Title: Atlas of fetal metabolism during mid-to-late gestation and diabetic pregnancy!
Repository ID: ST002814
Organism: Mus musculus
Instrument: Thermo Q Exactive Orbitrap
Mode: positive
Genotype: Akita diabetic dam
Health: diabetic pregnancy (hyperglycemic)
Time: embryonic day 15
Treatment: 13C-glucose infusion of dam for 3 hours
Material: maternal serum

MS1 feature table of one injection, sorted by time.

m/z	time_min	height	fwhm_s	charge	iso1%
314.9243	8.05	1.3e5	22	-	-
810.1199	8.05	1.2e5	15	2	80
222.0786	8.05	8.4e4	21	-	-
78.7658	8.05	7.4e4	22	-	-
315.2124	8.11	2.2e5	22	-	-
371.0737	8.11	1.1e5	31	-	-
637.6139	8.11	9.2e4	15	2	90
653.6305	8.11	7.3e4	12	-	-
384.1131	8.11	6.3e4	16	-	-
175.1072	8.11	6.2e4	22	-	-
337.0479	8.16	1.9e5	60	-	-
363.0342	8.16	1.5e5	22	-	-
315.1324	8.16	1.5e5	31	-	-
177.0999	8.16	1.4e5	25	-	-
144.0651	8.16	1.4e5	28	-	-
176.0765	8.16	1.2e5	25	-	-
212.0596	8.16	1.1e5	46	-	-
113.0709	8.16	8.2e4	22	-	-
212.0835	8.16	8.0e4	61	-	-
943.1838	8.16	8.0e4	9	-	-
164.0913	8.16	7.1e4	25	-	-
315.0964	8.16	6.7e4	15	-	-
176.1091	8.16	5.3e4	19	-	-
315.2241	8.16	4.5e4	45	-	-
354.0103	8.21	2.3e5	22	-	-
334.0811	8.21	2.1e5	55	-	-
212.0141	8.21	1.0e5	28	-	-
351.1076	8.21	8.5e4	55	-	-
504.1839	8.21	7.4e4	37	-	-
490.1612	8.21	5.6e4	19	-	-
300.0759	8.21	4.4e4	15	-	-
176.1269	8.26	1.3e5	15	-	-
176.0396	8.26	1.0e5	25	-	-
212.1050	8.26	9.3e4	70	-	-
669.0685	8.26	8.9e4	28	1	43
213.0935	8.26	6.2e4	103	-	-
88.1124	8.26	5.0e4	25	-	-
215.0935	8.26	4.4e4	73	-	-
344.0124	8.26	4.3e4	12	-	-
673.0641	8.26	4.3e4	12	-	-
106.0863	8.26	2.7e4	68	-	-
235.0496	8.31	1.8e5	15	-	-
235.1278	8.31	1.7e5	22	-	-
214.0984	8.31	9.9e4	107	-	-
235.0723	8.31	5.6e4	22	-	-
219.1738	8.31	4.8e4	77	-	-
257.0611	8.31	4.8e4	22	-	-
549.1506	8.31	4.3e4	25	-	-
192.1589	8.31	4.1e4	70	-	-
560.0766	8.31	3.8e4	19	-	-
680.0510	8.31	3.7e4	19	-	-
172.1520	8.31	3.6e4	77	-	-
565.1275	8.31	2.5e4	19	-	-
173.0205	8.36	2.1e5	25	-	-
236.0891	8.36	1.7e5	25	-	-
428.0351	8.36	1.2e5	25	-	-
360.1485	8.36	9.2e4	56	-	-
664.0742	8.36	5.8e4	22	-	-
247.1278	8.36	3.8e4	22	-	-
313.0685	8.36	3.8e4	22	-	-
212.1351	8.36	2.8e4	26	-	-
215.0656	8.36	2.7e4	15	-	-
256.2626	8.36	2.6e4	35	-	-
224.1850	8.36	2.5e4	61	-	-
298.0870	8.36	2.3e4	15	-	-
252.1434	8.36	2.2e4	36	-	-
351.0108	8.42	3.4e5	22	1	14
192.0319	8.42	3.1e5	25	1	12
235.0820	8.42	2.2e5	25	-	-
235.1313	8.42	2.1e5	25	-	-
235.0794	8.42	2.0e5	25	-	-
234.9941	8.42	1.8e5	32	1	11
235.1853	8.42	1.7e5	22	-	-
446.1779	8.42	1.2e5	22	-	-
212.0840	8.42	9.0e4	73	-	-
305.1444	8.42	9.0e4	22	-	-
235.0757	8.42	8.6e4	25	-	-
235.1156	8.42	7.8e4	19	-	-
235.1390	8.42	6.6e4	12	-	-
235.0645	8.42	6.3e4	12	-	-
279.1281	8.42	4.5e4	19	-	-
212.1154	8.42	3.9e4	29	-	-
195.0422	8.42	3.8e4	22	-	-
376.9916	8.42	3.8e4	19	-	-
168.0287	8.42	3.6e4	26	-	-
212.0723	8.42	3.0e4	19	-	-
190.0469	8.42	2.4e4	15	-	-
134.0808	8.42	2.1e4	19	-	-
523.0701	8.42	1.9e4	19	-	-
212.0427	8.47	1.9e5	26	-	-
205.0813	8.47	8.9e4	25	-	-
256.1645	8.47	8.5e4	101	-	-
235.0685	8.47	6.2e4	22	-	-
371.9954	8.47	5.1e4	22	-	-
235.1112	8.47	4.3e4	19	-	-
679.0518	8.47	3.4e4	19	-	-
146.0266	8.47	3.3e4	29	-	-
326.1255	8.47	2.7e4	23	-	-
100.0759	8.47	2.7e4	32	-	-
343.1224	8.47	2.2e4	16	-	-
231.0969	8.47	1.9e4	13	-	-
257.0735	8.52	2.2e5	19	-	-
235.0545	8.52	1.7e5	35	-	-
212.1299	8.52	8.9e4	31	-	-
212.1742	8.52	8.8e4	49	-	-
212.0631	8.52	7.8e4	32	-	-
370.9980	8.52	5.6e4	19	-	-
235.0003	8.52	4.1e4	25	-	-
191.0658	8.52	3.1e4	19	-	-
169.1218	8.52	2.1e4	33	-	-
263.0068	8.52	2.0e4	13	-	-
279.0554	8.52	2.0e4	13	-	-
170.1171	8.52	1.8e4	19	-	-
152.1277	8.52	1.7e4	20	-	-
176.0661	8.58	1.6e5	26	1	12
126.1024	8.58	7.2e4	33	-	-
241.1538	8.58	5.2e4	73	-	-
473.0087	8.58	4.6e4	55	-	-
365.1040	8.58	3.5e4	19	-	-
263.0127	8.58	3.3e4	16	-	-
158.0807	8.58	2.8e4	64	-	-
206.0659	8.58	2.8e4	39	-	-
228.1952	8.58	2.7e4	64	-	-
124.0967	8.58	2.5e4	64	-	-
195.1223	8.58	2.5e4	39	-	-
237.1953	8.58	2.5e4	68	-	-
372.1889	8.63	3.2e5	33	-	-
122.0810	8.63	6.1e4	80	-	-
371.1856	8.63	4.8e4	33	-	-
472.0083	8.63	3.8e4	39	-	-
323.1800	8.63	3.2e4	23	-	-
231.1158	8.63	1.7e4	19	-	-
234.0764	8.69	2.8e5	26	-	-
400.1435	8.69	2.3e5	23	1	18
377.1442	8.69	1.3e5	20	-	-
315.1570	8.69	1.1e5	32	-	-
285.0685	8.69	7.7e4	20	-	-
250.0500	8.69	5.3e4	23	-	-
315.0163	8.69	5.1e4	20	-	-
217.1540	8.69	3.7e4	17	-	-
376.1418	8.69	2.8e4	17	-	-
359.0295	8.69	2.6e4	19	-	-
422.1254	8.69	2.6e4	13	-	-
492.9866	8.69	2.3e4	13	-	-
231.0603	8.69	2.2e4	17	-	-
199.1688	8.69	2.2e4	17	-	-
393.0556	8.69	2.0e4	13	-	-
276.1546	8.74	3.1e5	20	1	12
223.0916	8.74	1.3e5	33	-	-
329.0942	8.74	1.1e5	23	-	-
164.0078	8.74	6.3e4	23	-	-
262.1024	8.74	5.7e4	17	-	-
203.0521	8.74	4.1e4	30	-	-
257.1522	8.74	3.6e4	33	-	-
229.1119	8.74	3.0e4	20	-	-
212.1638	8.74	2.7e4	64	-	-
74.0605	8.74	2.1e4	20	-	-
172.0963	8.74	1.7e4	17	-	-
142.0260	8.80	2.8e5	26	-	-
223.0740	8.85	1.5e5	26	-	-
350.1544	8.85	1.1e5	23	-	-
429.0201	8.85	1.0e5	36	-	-
142.9477	8.85	7.2e4	36	-	-
230.1394	8.85	5.4e4	77	-	-
198.9429	8.85	4.4e4	29	-	-
527.9549	8.85	2.8e4	16	-	-
179.0632	8.85	2.5e4	55	-	-
447.9891	8.85	2.2e4	39	-	-
293.2347	8.91	1.7e5	23	-	-
176.9610	8.91	1.0e5	36	-	-
240.9243	8.91	6.1e4	32	-	-
777.3658	8.91	4.1e4	30	-	-
338.9001	8.91	3.7e4	26	-	-
256.9270	8.96	1.1e5	29	-	-
278.9091	8.96	8.1e4	32	-	-
273.9537	8.96	4.2e4	23	-	-
360.1275	8.96	3.9e4	16	-	-
403.0825	8.96	2.9e4	16	-	-
822.9233	8.96	2.9e4	33	-	-
416.8590	9.01	1.1e5	23	-	-
433.8856	9.01	1.1e5	23	-	-
293.0492	9.01	1.1e5	25	-	-
336.8924	9.01	9.4e4	26	-	-
438.8407	9.01	9.2e4	23	-	-
756.5254	9.01	7.4e4	36	-	-
526.9970	9.01	7.2e4	32	-	-
728.9536	9.01	5.3e4	29	-	-
158.1171	9.01	4.2e4	80	-	-
391.2826	9.01	3.8e4	68	-	-
714.1498	9.01	3.3e4	26	-	-
178.0164	9.01	2.5e4	19	-	-
775.8142	9.01	2.4e4	32	-	-
436.8772	9.01	2.3e4	13	-	-
293.1507	9.07	3.1e5	29	-	-
353.9192	9.07	1.0e5	26	-	-
293.0304	9.07	1.0e5	20	-	-
358.8749	9.07	7.9e4	26	-	-
512.0211	9.07	6.0e4	29	-	-
209.0763	9.07	3.9e4	16	-	-
531.8618	9.07	3.4e4	16	-	-
